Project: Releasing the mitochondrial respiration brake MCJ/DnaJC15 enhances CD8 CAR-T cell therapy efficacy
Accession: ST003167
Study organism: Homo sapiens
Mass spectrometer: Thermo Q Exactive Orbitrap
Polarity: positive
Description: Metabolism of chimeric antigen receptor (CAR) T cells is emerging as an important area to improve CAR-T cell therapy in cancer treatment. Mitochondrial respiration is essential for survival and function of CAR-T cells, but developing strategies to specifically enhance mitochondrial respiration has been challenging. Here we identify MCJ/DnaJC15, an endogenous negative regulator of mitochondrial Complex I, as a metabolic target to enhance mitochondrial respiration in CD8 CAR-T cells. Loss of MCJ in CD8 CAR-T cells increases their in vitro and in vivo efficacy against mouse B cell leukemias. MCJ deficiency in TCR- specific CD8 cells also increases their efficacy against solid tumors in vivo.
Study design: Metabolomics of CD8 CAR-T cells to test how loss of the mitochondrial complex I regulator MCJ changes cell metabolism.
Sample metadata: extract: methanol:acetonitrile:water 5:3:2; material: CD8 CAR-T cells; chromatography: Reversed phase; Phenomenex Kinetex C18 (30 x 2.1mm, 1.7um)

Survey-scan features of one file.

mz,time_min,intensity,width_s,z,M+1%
300.645,0.13,6.6e6,1,-,-
291.640,0.13,6.1e6,1,2,25
425.199,0.13,1.6e6,1,-,-
151.035,0.13,1.0e6,1,1,11
407.188,0.13,7.4e5,1,-,-
600.283,0.13,1.4e7,1,1,26
263.146,0.13,4.0e6,1,-,-
135.003,0.13,1.1e6,3,-,-
604.254,0.13,6.8e5,1,-,-
403.232,0.13,4.9e5,1,-,-
123.040,0.13,2.4e5,1,-,-
221.124,0.13,2.3e5,1,-,-
226.951,0.14,2.2e7,1,-,-
582.272,0.14,6.6e6,2,1,23
351.057,0.14,5.4e6,1,1,10
158.964,0.14,4.6e6,1,-,-
419.044,0.14,3.4e6,1,-,-
90.977,0.14,3.2e6,2,-,-
420.885,0.14,2.5e6,1,-,-
254.899,0.14,2.3e6,1,-,-
352.897,0.14,1.9e6,1,-,-
322.887,0.14,1.6e6,1,-,-
191.077,0.14,1.3e6,2,-,-
242.925,0.14,1.2e6,2,-,-
300.905,0.14,6.9e5,1,-,-
354.894,0.14,6.7e5,1,-,-
544.990,0.14,5.6e5,1,-,-
200.041,0.14,3.9e5,3,-,-
169.095,0.14,2.4e5,4,-,-
216.923,0.14,1.5e7,2,-,-
218.920,0.14,4.7e6,2,-,-
219.083,0.14,2.0e6,2,-,-
186.912,0.14,1.9e6,2,-,-
312.858,0.14,1.6e6,2,-,-
232.896,0.14,1.5e6,2,-,-
611.138,0.14,1.4e6,1,-,-
232.917,0.14,1.4e6,2,-,-
342.869,0.14,1.1e6,1,-,-
344.866,0.14,7.2e5,2,-,-
477.003,0.14,7.0e5,2,-,-
470.811,0.14,6.9e5,2,-,-
290.875,0.14,5.7e5,2,-,-
536.801,0.14,5.1e5,1,-,-
416.822,0.14,4.6e5,1,-,-
370.816,0.14,4.4e5,1,-,-
596.757,0.14,4.1e5,1,-,-
284.910,0.14,3.7e5,2,-,-
204.923,0.14,3.5e5,2,-,-
372.813,0.14,3.1e5,1,-,-
230.938,0.14,2.5e5,1,-,-
299.044,0.15,1.4e7,2,1,7
244.870,0.15,3.2e6,2,-,-
543.150,0.15,3.1e6,3,1,21
400.827,0.15,1.7e6,2,-,-
402.824,0.15,1.7e6,2,-,-
197.101,0.15,1.7e6,2,-,-
280.092,0.15,1.3e6,2,-,-
246.868,0.15,1.0e6,2,-,-
332.840,0.15,9.5e5,2,-,-
274.881,0.15,8.4e5,2,-,-
468.814,0.15,8.2e5,1,-,-
559.124,0.15,8.2e5,1,-,-
458.785,0.15,7.7e5,2,-,-
528.770,0.15,6.5e5,2,-,-
586.729,0.15,5.7e5,1,-,-
234.894,0.15,5.7e5,2,-,-
148.935,0.15,5.4e5,2,-,-
404.821,0.15,5.3e5,1,-,-
324.096,0.15,5.1e5,3,-,-
526.773,0.15,5.0e5,2,-,-
803.230,0.15,4.9e5,2,-,-
462.780,0.15,4.6e5,2,-,-
534.962,0.15,4.4e5,2,-,-
592.920,0.15,3.6e5,2,-,-
530.767,0.15,3.2e5,1,-,-
654.716,0.15,2.9e5,1,-,-
179.090,0.15,2.8e5,1,-,-
536.958,0.15,2.8e5,2,-,-
474.780,0.15,2.7e5,1,-,-
488.730,0.15,2.6e5,2,-,-
348.835,0.15,2.6e5,2,-,-
418.798,0.15,2.5e5,1,-,-
476.777,0.15,2.5e5,2,-,-
283.070,0.15,7.4e7,3,1,8
206.894,0.15,6.5e6,2,-,-
208.891,0.15,4.5e6,2,-,-
219.026,0.15,3.8e6,2,1,6
301.141,0.15,3.3e6,4,1,18
264.852,0.15,2.6e6,2,-,-
392.795,0.15,2.4e6,2,-,-
266.849,0.15,2.4e6,2,-,-
302.829,0.15,2.1e6,2,-,-
382.766,0.15,1.8e6,2,-,-
390.798,0.15,1.8e6,2,-,-
180.904,0.15,1.5e6,3,-,-
409.016,0.15,1.5e6,2,-,-
304.826,0.15,1.3e6,2,-,-
450.754,0.15,1.3e6,2,-,-
140.068,0.15,1.3e6,1,-,-
96.922,0.15,1.2e6,2,-,-
